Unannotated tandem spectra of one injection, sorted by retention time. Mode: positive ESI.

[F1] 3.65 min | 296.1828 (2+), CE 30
177.112 [7%]
134.090 [2%]
133.086 [42%]
124.081 [8%]
120.081 [2%]
102.067 [20%]
90.063 [4%]
89.060 [100%]
87.044 [6%]
80.054 [22%]
73.028 [24%]

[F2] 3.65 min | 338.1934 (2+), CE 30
177.112 [6%]
175.096 [3%]
173.081 [3%]
166.091 [3%]
155.070 [11%]
144.078 [10%]
137.060 [2%]
134.089 [2%]
133.086 [37%]
131.070 [6%]
129.055 [5%]
125.060 [4%]
122.065 [16%]
113.060 [3%]
111.044 [15%]
100.052 [7%]
99.044 [19%]
95.049 [2%]
90.063 [3%]
89.060 [100%]
87.044 [40%]
83.049 [6%]
80.054 [2%]
78.039 [3%]
73.028 [6%]

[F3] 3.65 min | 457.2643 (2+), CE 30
331.176 [3%]
287.149 [5%]
283.174 [3%]
263.138 [2%]
243.123 [8%]
239.150 [6%]
230.158 [3%]
229.154 [11%]
201.124 [3%]
199.096 [12%]
195.122 [10%]
177.112 [18%]
175.096 [4%]
157.086 [3%]
155.070 [19%]
151.096 [10%]
137.060 [8%]
134.089 [6%]
133.086 [100%]
131.070 [6%]
129.055 [3%]
125.060 [4%]
120.081 [3%]
113.060 [10%]
111.044 [27%]
109.065 [3%]
100.052 [3%]
99.044 [11%]

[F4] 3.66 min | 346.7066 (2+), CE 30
305.159 [3%]
261.133 [3%]
243.123 [2%]
239.149 [2%]
219.122 [3%]
199.096 [3%]
177.112 [8%]
175.097 [6%]
173.081 [5%]
166.091 [7%]
155.070 [12%]
151.097 [3%]
144.078 [10%]
133.086 [45%]
131.070 [6%]
129.054 [6%]
125.060 [3%]
122.065 [13%]
111.044 [13%]
100.052 [6%]
99.044 [17%]
90.063 [3%]
89.060 [100%]
87.044 [34%]
86.097 [3%]
83.049 [4%]
73.065 [2%]
73.028 [4%]

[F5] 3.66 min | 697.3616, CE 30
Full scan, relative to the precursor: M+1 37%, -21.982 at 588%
697.680 [1%]
697.607 [1%]
697.361 [100%]
697.108 [1%]
697.043 [1%]

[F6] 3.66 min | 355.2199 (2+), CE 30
499.276 [3%]
455.250 [3%]
261.133 [3%]
243.124 [3%]
241.136 [4%]
239.149 [3%]
219.123 [4%]
217.107 [3%]
195.123 [4%]
188.105 [3%]
177.112 [11%]
175.096 [9%]
173.081 [6%]
166.091 [6%]
155.070 [11%]
151.097 [3%]
144.078 [9%]
133.086 [50%]
131.070 [5%]
129.055 [5%]
125.060 [3%]
122.065 [9%]
111.044 [12%]
100.052 [4%]
99.044 [15%]
89.060 [100%]
87.044 [22%]
83.049 [3%]

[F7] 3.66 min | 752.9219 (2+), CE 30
853.484 [22%]
852.481 [72%]
834.473 [15%]
653.363 [8%]
639.360 [7%]
638.351 [34%]
635.348 [8%]
621.342 [7%]
620.341 [18%]
610.352 [8%]
540.279 [6%]
537.303 [18%]
523.269 [7%]
522.264 [8%]
519.294 [7%]
453.246 [36%]
425.251 [16%]
409.245 [10%]
391.233 [7%]
357.188 [6%]
340.161 [56%]
316.188 [13%]
308.197 [13%]
230.114 [9%]
226.119 [35%]
216.142 [7%]
215.139 [100%]
173.128 [7%]

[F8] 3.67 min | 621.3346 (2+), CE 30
852.477 [5%]
834.476 [7%]
639.356 [4%]
638.351 [14%]
621.341 [6%]
610.359 [5%]
594.352 [7%]
593.330 [3%]
538.302 [3%]
537.304 [10%]
519.294 [5%]
409.246 [9%]
391.234 [10%]
354.166 [3%]
326.169 [5%]
316.186 [8%]
308.197 [14%]
270.145 [3%]
264.142 [7%]
263.139 [9%]
242.150 [11%]
230.113 [3%]
216.142 [7%]
215.139 [100%]
200.139 [12%]
199.108 [3%]
169.134 [3%]
133.086 [4%]

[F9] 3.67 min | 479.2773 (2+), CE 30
287.148 [6%]
283.174 [3%]
243.122 [7%]
239.149 [6%]
199.096 [9%]
195.122 [8%]
177.112 [16%]
175.097 [3%]
157.087 [2%]
155.070 [19%]
151.096 [7%]
137.060 [9%]
134.090 [4%]
133.086 [100%]
131.070 [6%]
129.055 [2%]
127.075 [2%]
125.060 [3%]
120.081 [3%]
113.060 [10%]
111.044 [23%]
109.065 [3%]
107.070 [3%]

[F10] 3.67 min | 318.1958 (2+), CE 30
177.112 [8%]
146.094 [3%]
133.086 [44%]
124.081 [10%]
102.067 [20%]
90.063 [3%]
89.060 [100%]
87.044 [7%]
80.054 [25%]
73.028 [25%]

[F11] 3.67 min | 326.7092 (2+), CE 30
244.129 [6%]
229.155 [2%]
185.165 [3%]
177.112 [12%]
155.099 [3%]
146.094 [2%]
134.089 [3%]
133.086 [60%]
124.081 [10%]
102.067 [19%]
90.063 [3%]
89.060 [100%]
87.044 [7%]
86.096 [4%]
80.054 [22%]
73.028 [14%]
72.081 [3%]
70.065 [4%]

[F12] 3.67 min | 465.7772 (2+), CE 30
287.150 [5%]
283.175 [5%]
281.113 [6%]
277.120 [3%]
263.104 [4%]
243.122 [7%]
239.148 [9%]
235.108 [6%]
229.121 [3%]
201.123 [3%]
199.097 [6%]
195.123 [11%]
185.128 [5%]
177.112 [17%]
175.096 [4%]
166.086 [7%]
157.133 [12%]
155.070 [13%]
151.097 [9%]
137.060 [5%]
136.075 [4%]
134.089 [4%]
133.086 [100%]
131.071 [7%]
120.081 [7%]
113.060 [7%]
111.044 [16%]
99.044 [8%]

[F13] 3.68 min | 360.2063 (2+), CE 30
199.097 [3%]
177.112 [6%]
175.097 [3%]
173.081 [5%]
166.091 [4%]
155.070 [10%]
151.096 [2%]
144.078 [10%]
137.060 [2%]
134.089 [2%]
133.086 [39%]
131.070 [5%]
129.055 [6%]
125.060 [3%]
122.065 [18%]
113.060 [3%]
111.044 [15%]
100.052 [7%]
99.044 [17%]
90.063 [3%]
89.060 [100%]
87.044 [39%]
83.049 [7%]
80.054 [3%]

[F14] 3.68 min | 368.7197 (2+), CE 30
261.132 [3%]
239.148 [2%]
219.123 [2%]
217.107 [2%]
199.096 [3%]
195.123 [2%]
177.112 [10%]
175.097 [5%]
173.081 [5%]
166.091 [5%]
155.070 [11%]
151.096 [2%]
144.078 [11%]
134.090 [2%]
133.086 [53%]
131.070 [7%]
129.054 [6%]
125.060 [4%]
122.065 [12%]
113.060 [3%]
111.044 [14%]
100.052 [4%]
99.044 [17%]
90.063 [3%]
89.060 [100%]
87.044 [34%]
83.049 [5%]

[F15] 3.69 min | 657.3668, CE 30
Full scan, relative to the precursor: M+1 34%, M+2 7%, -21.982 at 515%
657.366 [100%]
73.042 [5%]

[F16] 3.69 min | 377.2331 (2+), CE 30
305.160 [3%]
283.175 [3%]
243.123 [3%]
241.136 [4%]
239.150 [4%]
230.158 [7%]
229.154 [6%]
219.122 [6%]
199.097 [3%]
195.123 [4%]
188.105 [4%]
177.112 [12%]
175.096 [7%]
173.081 [5%]
166.091 [9%]
155.070 [13%]
144.078 [12%]
133.086 [59%]
131.070 [7%]
129.055 [6%]
125.060 [4%]
122.065 [12%]
111.044 [13%]
100.052 [3%]
99.044 [17%]
89.060 [100%]
87.044 [27%]
83.049 [3%]

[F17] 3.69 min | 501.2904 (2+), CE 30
375.200 [2%]
287.149 [5%]
283.175 [2%]
243.122 [7%]
239.149 [5%]
230.113 [2%]
199.096 [8%]
195.123 [9%]
177.112 [18%]
175.096 [4%]
157.086 [3%]
155.070 [15%]
151.096 [6%]
137.060 [8%]
134.089 [4%]
133.086 [100%]
131.070 [8%]
125.060 [2%]
113.060 [7%]
111.044 [22%]
109.065 [3%]
107.070 [2%]

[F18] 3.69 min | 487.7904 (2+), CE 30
371.229 [2%]
327.201 [4%]
287.150 [5%]
283.175 [5%]
243.124 [6%]
239.149 [7%]
199.095 [8%]
195.123 [10%]
181.086 [2%]
177.112 [20%]
175.096 [4%]
157.087 [2%]
155.070 [15%]
151.096 [8%]
137.059 [7%]
134.090 [4%]
133.086 [100%]
131.070 [9%]
125.060 [2%]
113.059 [7%]
111.044 [16%]
109.065 [2%]
107.070 [3%]
103.039 [3%]

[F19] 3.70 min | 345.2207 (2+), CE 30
462.290 [6%]
461.287 [32%]
433.292 [9%]
376.198 [7%]
364.234 [12%]
348.201 [5%]
319.211 [4%]
252.153 [10%]
251.150 [100%]
234.123 [4%]
230.157 [5%]
229.155 [54%]
224.158 [4%]
223.155 [47%]
211.144 [5%]
204.072 [3%]
186.168 [3%]
183.149 [8%]
182.059 [4%]
178.134 [4%]
166.061 [4%]
160.607 [4%]
160.045 [4%]
138.066 [4%]
116.071 [37%]
110.071 [66%]
89.060 [4%]
86.096 [26%]

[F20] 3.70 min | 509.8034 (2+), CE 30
371.228 [3%]
331.173 [2%]
327.202 [3%]
287.149 [5%]
283.175 [5%]
243.123 [7%]
239.150 [8%]
221.138 [2%]
199.096 [9%]
195.122 [12%]
177.112 [20%]
175.095 [5%]
157.086 [2%]
155.070 [11%]
151.096 [8%]
137.060 [8%]
134.089 [5%]
133.086 [100%]
131.070 [7%]
125.060 [3%]
113.060 [7%]
111.044 [17%]
107.070 [2%]

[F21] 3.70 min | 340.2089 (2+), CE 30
177.112 [8%]
146.094 [2%]
134.089 [2%]
133.086 [45%]
124.081 [10%]
102.569 [2%]
102.067 [21%]
90.063 [3%]
89.060 [100%]
87.044 [8%]
80.054 [24%]
73.028 [23%]

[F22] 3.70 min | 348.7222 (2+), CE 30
177.112 [13%]
155.099 [3%]
146.093 [4%]
134.090 [3%]
133.086 [55%]
131.070 [3%]
124.081 [10%]
102.067 [19%]
90.063 [4%]
89.060 [100%]
87.044 [8%]
80.054 [20%]

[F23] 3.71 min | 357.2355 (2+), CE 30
221.138 [3%]
199.125 [3%]
177.112 [21%]
155.099 [9%]
146.094 [5%]
134.089 [3%]
133.086 [75%]
131.070 [3%]
124.081 [14%]
102.067 [19%]
90.063 [2%]
89.060 [100%]
87.044 [8%]
80.054 [17%]

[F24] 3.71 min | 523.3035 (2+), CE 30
331.176 [3%]
287.150 [4%]
283.175 [3%]
243.122 [6%]
239.149 [5%]
199.097 [9%]
195.123 [7%]
177.112 [18%]
175.096 [5%]
157.086 [2%]
155.070 [13%]
151.096 [7%]
137.060 [9%]
134.089 [5%]
133.086 [100%]
131.070 [7%]
129.055 [2%]
125.060 [3%]
113.060 [8%]
111.044 [19%]
109.065 [3%]

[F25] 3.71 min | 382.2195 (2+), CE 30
199.097 [2%]
177.112 [7%]
175.096 [3%]
173.081 [2%]
166.091 [5%]
155.070 [10%]
144.078 [9%]
133.086 [45%]
131.070 [5%]
129.055 [6%]
125.060 [4%]
122.065 [16%]
113.060 [3%]
111.044 [14%]
102.067 [3%]
100.052 [6%]
99.044 [18%]
95.049 [2%]
90.063 [3%]
89.060 [100%]
87.044 [39%]
83.049 [6%]

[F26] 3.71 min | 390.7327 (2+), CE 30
261.133 [3%]
239.149 [2%]
219.123 [3%]
217.106 [2%]
199.096 [2%]
177.112 [11%]
175.097 [5%]
173.081 [4%]
166.091 [6%]
155.070 [12%]
144.078 [11%]
137.060 [2%]
133.086 [51%]
131.070 [6%]
129.055 [5%]
125.059 [4%]
122.065 [12%]
117.091 [2%]
113.060 [4%]
111.044 [12%]
102.068 [2%]
100.052 [4%]
99.044 [18%]
90.063 [3%]
89.060 [100%]
87.044 [31%]
83.049 [4%]

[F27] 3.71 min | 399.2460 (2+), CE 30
327.201 [3%]
283.175 [3%]
261.134 [3%]
241.135 [3%]
239.150 [3%]
219.122 [6%]
217.107 [3%]
199.097 [4%]
197.110 [5%]
188.105 [4%]
177.112 [15%]
175.095 [5%]
173.080 [6%]
166.091 [8%]
155.070 [11%]
144.078 [12%]
133.086 [63%]
131.070 [7%]
129.055 [6%]
125.060 [3%]
122.065 [12%]
113.060 [3%]
111.044 [13%]
100.052 [3%]
99.044 [17%]
90.063 [3%]
89.060 [100%]
87.044 [31%]

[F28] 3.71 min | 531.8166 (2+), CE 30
371.227 [2%]
331.175 [3%]
327.200 [4%]
287.148 [5%]
283.175 [5%]
263.138 [2%]
243.122 [6%]
239.149 [7%]
226.938 [2%]
221.138 [2%]
199.097 [7%]
195.122 [10%]
178.116 [2%]
177.112 [20%]
175.097 [4%]
157.086 [3%]
155.070 [14%]
151.096 [7%]
137.059 [7%]
134.089 [4%]
133.086 [100%]
131.070 [6%]
113.059 [7%]
111.044 [13%]

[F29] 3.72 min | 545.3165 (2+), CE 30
375.201 [2%]
331.173 [3%]
287.149 [5%]
283.175 [3%]
243.122 [7%]
239.148 [4%]
199.096 [9%]
195.123 [6%]
177.112 [17%]
175.097 [4%]
157.086 [3%]
155.070 [15%]
151.096 [6%]
137.060 [9%]
134.089 [4%]
133.086 [100%]
131.070 [8%]
125.060 [3%]

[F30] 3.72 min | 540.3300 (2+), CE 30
620.340 [2%]
371.227 [3%]
331.175 [3%]
327.200 [3%]
287.150 [6%]
283.174 [7%]
244.129 [3%]
243.122 [8%]
239.149 [8%]
229.154 [2%]
221.138 [3%]
215.139 [7%]
200.139 [4%]
199.097 [9%]
195.123 [11%]
181.085 [2%]
177.112 [24%]
175.096 [6%]
157.086 [4%]
155.070 [10%]
151.096 [7%]
137.059 [7%]
134.089 [4%]
133.086 [100%]
131.070 [8%]
113.060 [7%]

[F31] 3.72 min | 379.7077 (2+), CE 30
471.223 [8%]
415.233 [13%]
387.239 [13%]
344.182 [29%]
326.172 [12%]
316.166 [9%]
268.165 [28%]
245.129 [60%]
229.118 [22%]
227.102 [60%]
217.133 [70%]
199.107 [25%]
183.112 [9%]
177.112 [21%]
171.113 [20%]
169.097 [9%]
155.099 [9%]
143.118 [38%]
133.086 [72%]
124.081 [13%]
120.081 [12%]
118.086 [82%]
102.068 [19%]
102.055 [39%]
89.060 [100%]
87.044 [12%]
84.044 [15%]
80.054 [18%]

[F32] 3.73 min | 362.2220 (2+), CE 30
177.112 [9%]
155.099 [3%]
146.093 [2%]
133.086 [48%]
124.081 [12%]
102.067 [22%]
90.063 [3%]
89.060 [100%]
87.044 [9%]
80.556 [2%]
80.054 [24%]

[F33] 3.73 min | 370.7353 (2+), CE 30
177.112 [12%]
155.099 [4%]
146.094 [4%]
134.089 [3%]
133.086 [58%]
131.070 [3%]
124.081 [12%]
120.081 [3%]
102.569 [2%]
102.067 [17%]
90.063 [3%]
89.060 [100%]
87.044 [8%]
80.054 [18%]

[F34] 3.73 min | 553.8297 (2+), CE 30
331.175 [2%]
327.210 [13%]
326.207 [75%]
287.149 [6%]
283.174 [5%]
244.128 [2%]
243.123 [8%]
239.149 [8%]
229.155 [21%]
228.134 [4%]
200.139 [8%]
199.097 [8%]
195.124 [11%]
177.112 [21%]
175.097 [6%]
157.086 [3%]
155.070 [11%]
151.096 [5%]
137.060 [5%]
134.090 [5%]
133.086 [100%]
131.070 [6%]

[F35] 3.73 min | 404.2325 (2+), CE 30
199.096 [2%]
177.112 [7%]
175.097 [2%]
173.081 [3%]
166.091 [4%]
155.070 [11%]
144.078 [9%]
137.060 [2%]
133.086 [48%]
131.070 [5%]
129.055 [7%]
125.060 [3%]
122.065 [14%]
113.060 [4%]
111.044 [14%]
102.067 [2%]
100.052 [6%]
99.044 [19%]
90.063 [3%]
89.060 [100%]
87.044 [34%]

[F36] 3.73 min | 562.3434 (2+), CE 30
415.254 [3%]
371.228 [3%]
327.199 [4%]
287.149 [6%]
283.175 [6%]
243.122 [7%]
239.149 [8%]
199.096 [6%]
195.123 [11%]
177.112 [22%]
175.097 [4%]
157.086 [3%]
155.070 [9%]
151.097 [4%]
137.060 [4%]
134.089 [7%]
133.086 [100%]
131.070 [7%]

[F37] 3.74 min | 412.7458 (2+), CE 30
305.160 [2%]
261.133 [2%]
219.122 [3%]
199.098 [2%]
195.123 [2%]
177.112 [12%]
175.096 [5%]
173.081 [4%]
166.091 [6%]
155.070 [11%]
144.078 [9%]
137.060 [3%]
134.089 [2%]
133.086 [60%]
131.070 [6%]
129.055 [5%]
125.060 [3%]
124.081 [2%]
122.065 [11%]
117.091 [2%]
113.059 [4%]
111.044 [14%]
100.052 [3%]
99.044 [19%]
95.049 [2%]
90.063 [3%]
89.060 [100%]
87.044 [34%]

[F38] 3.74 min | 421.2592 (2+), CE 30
327.202 [3%]
305.161 [3%]
283.174 [4%]
261.133 [4%]
239.148 [3%]
219.122 [5%]
217.106 [3%]
199.097 [3%]
197.109 [3%]
195.122 [3%]
177.112 [16%]
175.097 [7%]
173.081 [5%]
166.091 [6%]
155.070 [13%]
144.078 [9%]
134.089 [3%]
133.086 [67%]
131.070 [8%]
129.055 [6%]
125.059 [3%]
122.065 [11%]
113.060 [3%]
111.044 [13%]
100.052 [3%]
99.044 [16%]
90.063 [3%]
89.060 [100%]

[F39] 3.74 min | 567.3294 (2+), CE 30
331.176 [3%]
287.149 [5%]
243.123 [5%]
239.149 [5%]
199.096 [7%]
195.123 [6%]
181.086 [2%]
177.112 [19%]
175.096 [4%]
157.086 [4%]
155.070 [12%]
151.096 [3%]
137.060 [10%]
134.089 [5%]
133.086 [100%]
131.070 [7%]
129.054 [2%]

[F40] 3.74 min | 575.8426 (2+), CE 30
375.202 [2%]
371.228 [2%]
331.177 [3%]
327.201 [4%]
287.148 [5%]
283.176 [7%]
243.123 [6%]
239.149 [7%]
199.096 [9%]
195.122 [8%]
177.112 [20%]
175.096 [4%]
157.086 [3%]
155.070 [12%]
151.097 [5%]
137.060 [6%]
134.089 [4%]
133.086 [100%]
131.070 [7%]

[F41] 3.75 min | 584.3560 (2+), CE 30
415.254 [3%]
375.201 [2%]
371.228 [3%]
331.175 [4%]
327.202 [4%]
287.149 [7%]
283.176 [6%]
243.123 [6%]
239.149 [9%]
221.139 [3%]
199.096 [8%]
195.123 [10%]
177.112 [22%]
175.097 [4%]
157.086 [3%]
155.070 [10%]
151.096 [4%]
137.060 [7%]
134.089 [4%]
133.086 [100%]
131.070 [7%]

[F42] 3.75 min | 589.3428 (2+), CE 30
375.202 [3%]
345.184 [3%]
344.181 [3%]
331.175 [3%]
287.150 [4%]
283.175 [3%]
243.122 [4%]
239.148 [4%]
227.103 [3%]
199.096 [7%]
195.122 [6%]
177.112 [17%]
175.097 [4%]
157.086 [3%]
155.070 [12%]
151.096 [4%]
137.060 [9%]
134.089 [4%]
133.086 [100%]
131.070 [7%]
125.059 [3%]

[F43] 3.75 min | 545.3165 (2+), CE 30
287.148 [3%]
283.176 [3%]
243.123 [5%]
239.149 [4%]
226.933 [3%]
199.097 [5%]
195.122 [7%]
181.085 [2%]
177.112 [19%]
175.097 [5%]
157.086 [4%]
155.070 [7%]
151.097 [6%]
137.060 [6%]
134.089 [4%]
133.086 [100%]
131.070 [7%]

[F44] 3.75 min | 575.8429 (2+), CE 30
375.203 [2%]
331.176 [3%]
327.200 [3%]
287.150 [5%]
283.174 [5%]
243.122 [7%]
239.149 [9%]
199.096 [6%]
195.123 [9%]
177.112 [22%]
175.097 [4%]
157.087 [3%]
155.070 [12%]
151.096 [4%]
137.060 [7%]
134.089 [6%]
133.086 [100%]
131.070 [7%]

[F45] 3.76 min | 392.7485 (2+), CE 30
177.112 [15%]
155.099 [5%]
146.094 [4%]
134.089 [3%]
133.086 [64%]
131.070 [3%]
124.081 [12%]
102.067 [19%]
90.063 [3%]
89.060 [100%]
87.044 [10%]

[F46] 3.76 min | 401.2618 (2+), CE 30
221.137 [3%]
199.125 [2%]
178.115 [2%]
177.112 [24%]
155.099 [10%]
146.094 [6%]
134.089 [3%]
133.086 [77%]
131.070 [3%]
124.080 [13%]
102.067 [23%]
90.063 [4%]
89.060 [100%]
87.044 [9%]

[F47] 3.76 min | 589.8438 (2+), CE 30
331.174 [2%]
287.148 [4%]
283.175 [3%]
243.124 [5%]
239.148 [4%]
199.096 [7%]
195.124 [6%]
177.112 [15%]
175.097 [4%]
157.086 [2%]
155.070 [12%]
151.097 [3%]
137.060 [8%]
134.089 [6%]
133.086 [100%]
131.070 [6%]
125.060 [3%]

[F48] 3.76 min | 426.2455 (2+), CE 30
261.133 [3%]
219.122 [3%]
217.106 [3%]
199.097 [3%]
177.112 [16%]
175.096 [6%]
173.081 [7%]
166.091 [7%]
155.070 [19%]
151.096 [3%]
144.078 [18%]
137.060 [4%]
134.089 [4%]
133.086 [100%]
131.070 [10%]
129.054 [11%]
125.060 [6%]
124.081 [3%]
122.567 [3%]
122.065 [27%]
117.091 [4%]
113.060 [7%]
111.044 [26%]
102.068 [4%]
100.052 [10%]
99.044 [37%]
95.049 [4%]
90.063 [7%]

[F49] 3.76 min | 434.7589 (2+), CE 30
261.134 [3%]
243.123 [3%]
239.149 [3%]
219.122 [4%]
217.107 [3%]
199.096 [4%]
195.123 [4%]
188.104 [4%]
177.112 [22%]
175.097 [6%]
173.081 [8%]
166.091 [10%]
155.070 [18%]
144.078 [12%]
137.060 [4%]
134.089 [4%]
133.086 [100%]
131.070 [12%]
129.054 [8%]
125.060 [6%]
122.065 [18%]
117.091 [3%]
113.060 [5%]
111.044 [23%]
102.068 [4%]
100.052 [8%]
99.044 [29%]
95.049 [4%]

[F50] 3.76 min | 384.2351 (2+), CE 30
177.112 [9%]
155.098 [3%]
146.094 [2%]
134.089 [3%]
133.086 [47%]
124.583 [2%]
124.081 [11%]
102.569 [2%]
102.067 [19%]
90.063 [4%]
89.060 [100%]
87.044 [10%]

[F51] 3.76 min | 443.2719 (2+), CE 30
371.226 [4%]
327.202 [4%]
283.175 [4%]
261.133 [4%]
239.149 [4%]
221.138 [5%]
219.121 [7%]
199.097 [5%]
197.109 [3%]
195.123 [5%]
177.112 [27%]
175.096 [8%]
173.080 [9%]
166.091 [11%]
155.070 [17%]
144.078 [13%]
137.059 [3%]
134.089 [5%]
133.086 [100%]
131.070 [11%]
129.054 [8%]
125.060 [4%]
122.065 [12%]
117.091 [4%]
113.060 [5%]
111.044 [20%]
102.068 [4%]
99.044 [26%]

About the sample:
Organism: Lacticaseibacillus casei
Instrument: Thermo Orbitrap Exploris 120
Sample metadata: dose: 1.5 mM; medium: MRS; treatment: hydrogen peroxide oxidative stress; method: positive ion mode, reversed phase; time: 2 hours; genotype: evolved strain; material: bacterial cells
Data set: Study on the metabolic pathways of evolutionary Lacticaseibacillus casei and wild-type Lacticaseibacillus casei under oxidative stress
